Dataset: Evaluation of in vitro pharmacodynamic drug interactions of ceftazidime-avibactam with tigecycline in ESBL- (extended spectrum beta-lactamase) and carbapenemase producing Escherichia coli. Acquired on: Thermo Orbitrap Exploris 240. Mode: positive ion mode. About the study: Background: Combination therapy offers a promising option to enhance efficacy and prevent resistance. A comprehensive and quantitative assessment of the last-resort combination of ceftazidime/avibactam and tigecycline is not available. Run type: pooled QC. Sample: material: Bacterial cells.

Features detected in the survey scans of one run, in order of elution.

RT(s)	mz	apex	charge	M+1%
599	90.0547	4.8e6	-	-
599	186.1235	4.3e6	2	20
599	269.1521	1.1e6	-	-
599	274.1868	7.6e5	-	-
600	423.2596	5.8e6	1	25
600	271.1673	9.1e5	1	20
600	533.2320	5.9e5	1	24
601	284.1712	1.7e6	1	12
602	166.0860	5.1e6	-	-
602	104.0704	4.4e6	-	-
602	148.0602	1.9e6	1	7
602	594.2971	6.4e5	-	-
603	269.1102	2.5e6	1	24
603	258.1558	7.7e5	-	-
604	493.2496	5.8e6	1	19
604	72.0806	4.5e6	-	-
604	248.1257	1.4e6	-	-
604	170.0921	1.3e6	-	-
604	72.0793	1.3e6	-	-
604	580.2812	1.2e6	1	26
604	229.1179	7.8e5	-	-
604	515.2320	6.9e5	-	-
605	334.1604	3.6e6	1	16
605	446.2966	2.9e6	1	24
605	473.2234	6.8e5	-	-
605	624.2971	6.1e5	-	-
605	356.1422	6.0e5	-	-
605	308.1236	5.2e5	-	-
606	70.0649	4.2e6	-	-
606	269.1129	4.0e6	1	15
606	475.2392	2.0e6	1	29
607	90.0547	5.2e6	-	-
607	118.0860	4.3e6	-	-
607	244.1654	6.7e5	-	-
607	471.2188	5.6e5	-	-
608	190.1183	2.6e6	1	9
609	133.0605	3.7e6	1	4
609	256.1421	7.8e5	-	-
609	304.1497	7.6e5	-	-
609	458.2966	6.0e5	1	21
609	403.2183	5.6e5	-	-
610	90.0548	5.1e6	-	-
610	751.3716	1.6e6	1	31
610	414.2089	1.5e6	1	19
610	175.1075	1.3e6	-	-
610	358.2462	7.4e5	-	-
610	437.2501	6.0e5	-	-
610	179.1282	2.2e6	2	19
610	388.1347	7.3e5	-	-
610	515.2563	5.8e5	1	29
611	587.2594	2.7e6	1	29
611	260.1966	9.7e5	-	-
611	110.0568	6.6e5	-	-
611	269.2197	5.9e5	-	-
612	191.1024	2.9e6	1	8
612	88.0391	2.2e6	-	-
612	561.7976	1.1e6	1	29
612	410.1553	6.7e5	-	-
612	376.1823	5.5e5	-	-
612	83.0602	5.3e5	-	-
613	60.0442	5.0e6	-	-
613	270.1576	3.3e6	-	-
613	251.1499	2.9e6	-	-
613	270.1808	2.6e6	1	15
613	525.3386	2.6e6	1	28
613	156.0766	2.5e6	-	-
613	345.2491	2.4e6	1	18
613	457.2398	1.9e6	1	16
613	354.2131	7.8e5	-	-
613	513.3134	6.3e5	-	-
613	110.0711	5.9e5	-	-
613	112.0867	5.3e5	-	-
613	570.3347	5.3e5	-	-
614	166.0860	5.3e6	-	-
614	568.2715	3.7e6	1	29
614	681.3189	5.6e5	1	27
615	346.0543	1.0e6	-	-
615	562.2993	6.0e5	2	52
615	269.2217	5.9e5	-	-
615	359.2396	5.8e5	-	-
616	390.1866	2.0e6	1	18
617	90.0548	5.0e6	-	-
617	72.0806	2.9e6	-	-
618	272.1349	3.8e6	1	13
618	368.0773	1.0e6	1	14
618	269.1727	9.1e5	-	-
618	484.2032	5.9e5	1	25
618	269.1007	5.7e5	-	-
618	269.1762	5.2e5	-	-
619	537.2658	8.3e5	-	-
619	331.1607	7.1e5	-	-
619	329.1815	6.5e5	-	-
619	568.2596	6.1e5	-	-
619	67.2906	6.1e5	-	-
619	228.4169	5.5e5	-	-
620	269.1699	2.0e6	-	-
620	555.2286	1.4e6	1	23
620	116.0689	7.8e5	-	-
621	502.2500	3.1e6	1	22
621	489.2184	2.7e6	1	22
